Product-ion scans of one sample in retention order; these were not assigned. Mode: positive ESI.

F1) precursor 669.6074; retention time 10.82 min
652.5925 = 2 / 372.3620 = 42 / 371.3586 = 100 / 370.3553 = 76 / 369.3530 = 33 / 244.2110 = 2 / 162.1345 = 2 / 161.1338 = 3 / 148.1213 = 2 / 147.1175 = 3

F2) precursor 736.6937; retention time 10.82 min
736.6888 = 100 / 719.7580 = 15 / 719.5810 = 51 / 719.5573 = 8 / 719.5475 = 9 / 719.4418 = 9 / 701.7439 = 16 / 701.5985 = 26 / 701.5739 = 12 / 701.5480 = 8
575.5038 = 6 / 449.2885 = 16 / 431.2814 = 25 / 383.3452 = 12 / 370.3596 = 19 / 369.3512 = 82 / 179.0008 = 11 / 88.1137 = 71

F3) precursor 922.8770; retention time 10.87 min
922.8742 = 100 / 905.7300 = 1 / 887.7521 = 1 / 887.7056 = 1 / 862.5816 = 1 / 649.5232 = 1 / 623.5013 = 1 / 601.5269 = 1 / 601.4965 = 1 / 579.5353 = 2
577.5165 = 2 / 575.5004 = 1 / 551.5044 = 1 / 515.4099 = 2 / 369.3496 = 1 / 88.1132 = 12 / 74.0992 = 1

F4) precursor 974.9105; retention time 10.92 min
974.9052 = 100 / 956.8800 = 2 / 939.9440 = 3 / 580.5552 = 1 / 580.5305 = 2 / 445.3701 = 1 / 126.0652 = 1 / 125.1043 = 1 / 88.1133 = 14

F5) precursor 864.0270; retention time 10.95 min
846.8591 = 5 / 846.8171 = 38 / 846.7502 = 7 / 762.6104 = 4 / 604.5555 = 6 / 604.5336 = 27 / 603.5300 = 10 / 590.5717 = 7 / 590.5496 = 66 / 589.5440 = 26
578.5150 = 7 / 576.5105 = 5 / 566.5497 = 65 / 565.5522 = 31 / 564.5348 = 100 / 563.5408 = 67 / 562.5211 = 48 / 561.5206 = 28

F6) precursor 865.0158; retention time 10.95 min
847.8163 = 29 / 847.7875 = 14 / 846.6496 = 29 / 829.7969 = 42 / 605.5311 = 24 / 591.5666 = 69 / 591.5495 = 27 / 591.5232 = 18 / 590.5522 = 54 / 579.5362 = 62
579.5147 = 27 / 567.5563 = 64 / 565.5588 = 52 / 565.5383 = 100 / 564.5409 = 78 / 563.5415 = 58 / 562.5203 = 32 / 369.3503 = 50

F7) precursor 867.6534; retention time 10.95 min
865.0237 = 4 / 582.1123 = 4 / 580.5353 = 100 / 579.5316 = 81 / 578.6754 = 4 / 253.2526 = 4

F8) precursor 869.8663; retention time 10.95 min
582.5425 = 82 / 581.5395 = 100 / 580.5369 = 57 / 579.5326 = 14

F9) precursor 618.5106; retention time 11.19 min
618.5039 = 100 / 228.2681 = 4 / 88.1126 = 23

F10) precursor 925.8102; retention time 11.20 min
925.8142 = 100 / 908.7952 = 1 / 908.6080 = 1 / 643.5378 = 1 / 605.5502 = 1 / 495.4313 = 1 / 369.3529 = 19 / 161.1281 = 1

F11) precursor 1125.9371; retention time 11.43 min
1125.9370 = 50 / 1108.9614 = 5 / 1108.9318 = 4 / 1108.8798 = 3 / 1107.9127 = 5 / 1090.8999 = 4 / 739.5474 = 2 / 715.6600 = 3 / 445.3532 = 3 / 430.3787 = 7
429.3719 = 100 / 370.3524 = 7 / 369.3548 = 13

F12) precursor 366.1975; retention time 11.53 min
366.1998 = 10 / 349.2917 = 3 / 349.2544 = 11 / 349.1836 = 3 / 313.2311 = 4 / 295.2276 = 8 / 279.0947 = 100 / 201.0466 = 16 / 121.1028 = 3 / 102.1297 = 2
88.1139 = 67

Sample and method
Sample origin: Rattus norvegicus
Study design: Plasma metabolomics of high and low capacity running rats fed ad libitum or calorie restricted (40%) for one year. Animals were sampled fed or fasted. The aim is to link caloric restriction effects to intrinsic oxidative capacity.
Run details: genotype: low capacity runner; material: plasma; method: reversed phase LC-QTOF; time: 52 weeks of diet; treatment: ad libitum feeding; feeding state: Fast
Project: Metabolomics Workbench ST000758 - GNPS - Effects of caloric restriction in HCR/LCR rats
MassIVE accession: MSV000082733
